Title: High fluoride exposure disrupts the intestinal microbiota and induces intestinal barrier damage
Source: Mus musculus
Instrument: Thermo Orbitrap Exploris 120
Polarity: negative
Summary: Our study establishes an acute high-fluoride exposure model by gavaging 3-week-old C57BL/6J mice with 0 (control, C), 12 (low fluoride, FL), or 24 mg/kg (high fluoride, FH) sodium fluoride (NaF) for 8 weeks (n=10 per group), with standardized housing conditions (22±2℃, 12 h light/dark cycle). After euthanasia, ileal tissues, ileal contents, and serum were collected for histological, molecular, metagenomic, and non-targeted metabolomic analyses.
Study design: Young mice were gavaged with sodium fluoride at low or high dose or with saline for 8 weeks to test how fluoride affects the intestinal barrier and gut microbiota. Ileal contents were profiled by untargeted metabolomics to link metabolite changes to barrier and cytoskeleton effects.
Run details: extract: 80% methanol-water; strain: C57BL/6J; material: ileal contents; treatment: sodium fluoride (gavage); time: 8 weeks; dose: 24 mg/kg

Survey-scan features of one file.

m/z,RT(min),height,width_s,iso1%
602.2663,3.27,3.9e5,3,31
316.1508,3.27,3.7e5,2,-
388.1717,3.28,1.3e6,2,-
369.1772,3.28,7.5e5,2,20
263.0591,3.28,4.2e5,5,-
459.1865,3.28,7.1e5,2,20
500.2353,3.28,5.9e5,2,27
263.1396,3.28,5.1e5,2,-
727.2353,3.28,4.8e5,1,50
284.1611,3.29,1.0e6,3,14
857.2826,3.29,5.0e5,2,45
393.0372,3.29,4.3e5,2,24
269.1026,3.29,9.6e5,3,15
275.1034,3.29,7.6e5,2,16
128.0351,3.29,7.0e5,2,-
315.0957,3.29,6.9e5,2,14
313.0560,3.29,5.3e5,5,-
344.1816,3.29,3.8e5,2,-
617.2555,3.30,1.1e6,2,29
906.4311,3.30,4.6e5,3,38
321.1006,3.30,1.1e6,4,15
356.1196,3.30,9.4e5,2,33
425.1417,3.30,5.7e5,2,22
549.2181,3.30,4.6e5,2,32
417.1030,3.30,1.7e6,2,18
87.0086,3.30,1.7e6,1,-
280.0822,3.30,5.5e5,2,-
779.3761,3.30,4.0e5,3,36
316.0586,3.30,3.9e5,2,-
242.0488,3.31,1.8e6,3,11
255.0328,3.31,5.0e5,3,-
314.1352,3.31,4.9e5,2,-
316.1870,3.31,4.5e5,3,-
425.1648,3.31,4.3e5,2,21
278.1062,3.31,3.9e5,2,-
284.1247,3.31,2.0e6,2,12
389.1809,3.31,1.8e6,4,21
138.0558,3.31,4.9e5,2,-
376.1541,3.31,4.1e5,2,22
182.0455,3.31,4.0e5,2,-
265.0747,3.32,1.2e6,4,13
359.0797,3.32,8.7e5,4,18
361.0954,3.32,7.0e5,5,16
286.1767,3.32,6.8e5,2,15
503.1782,3.32,6.4e5,2,26
243.1234,3.32,4.6e5,2,-
554.2823,3.32,2.9e6,3,29
365.1445,3.32,1.9e6,2,17
398.1084,3.32,1.0e6,4,18
243.1710,3.33,1.6e6,2,12
260.1036,3.33,9.8e5,2,15
623.1613,3.33,8.3e5,2,33
590.2592,3.33,7.5e5,3,25
318.1453,3.33,5.4e5,2,17
483.2073,3.33,3.7e5,2,22
401.0717,3.33,5.8e5,3,20
261.0877,3.33,5.6e5,2,-
220.0645,3.34,2.3e6,2,8
382.1134,3.34,1.5e6,2,19
447.1138,3.34,1.2e6,2,18
392.1203,3.34,6.0e5,2,24
346.1148,3.34,4.4e5,2,-
387.1293,3.34,4.9e5,2,19
300.1923,3.34,4.0e5,2,-
87.0086,3.35,1.8e6,6,-
172.9911,3.35,1.0e6,6,-
537.1816,3.35,8.7e5,2,24
593.1499,3.35,4.9e5,2,32
500.1772,3.35,4.0e5,2,27
427.1174,3.35,3.7e5,1,-
413.0984,3.36,2.8e6,2,23
137.0241,3.36,1.0e6,3,10
399.1875,3.36,8.6e5,3,18
366.8866,3.36,8.3e5,3,12
162.0557,3.36,6.5e5,2,-
305.9701,3.36,4.5e5,2,-
207.0433,3.36,3.7e5,2,-
352.1028,3.36,2.0e6,2,18
75.0086,3.36,1.5e6,1,-
388.0794,3.36,4.0e5,5,-
594.2178,3.36,3.8e5,2,25
193.0537,3.37,7.6e5,4,-
385.1061,3.37,4.7e5,2,16
372.0715,3.37,3.9e5,3,-
391.1233,3.37,1.7e6,2,-
422.1564,3.37,1.5e6,2,17
431.0823,3.37,6.5e5,3,17
286.1768,3.37,3.8e5,2,-
246.0978,3.38,7.2e5,2,13
417.1760,3.38,5.1e5,2,26
243.0870,3.38,4.5e5,2,-
275.0226,3.38,3.8e5,3,-
242.9965,3.38,1.6e6,4,10
263.1397,3.38,6.7e5,2,15
584.2938,3.38,5.2e5,2,34
318.1092,3.38,4.9e5,3,18
179.0346,3.38,3.9e5,2,-
298.1402,3.38,3.8e5,3,-
514.1562,3.39,8.4e5,2,28
347.0435,3.39,7.5e5,3,18
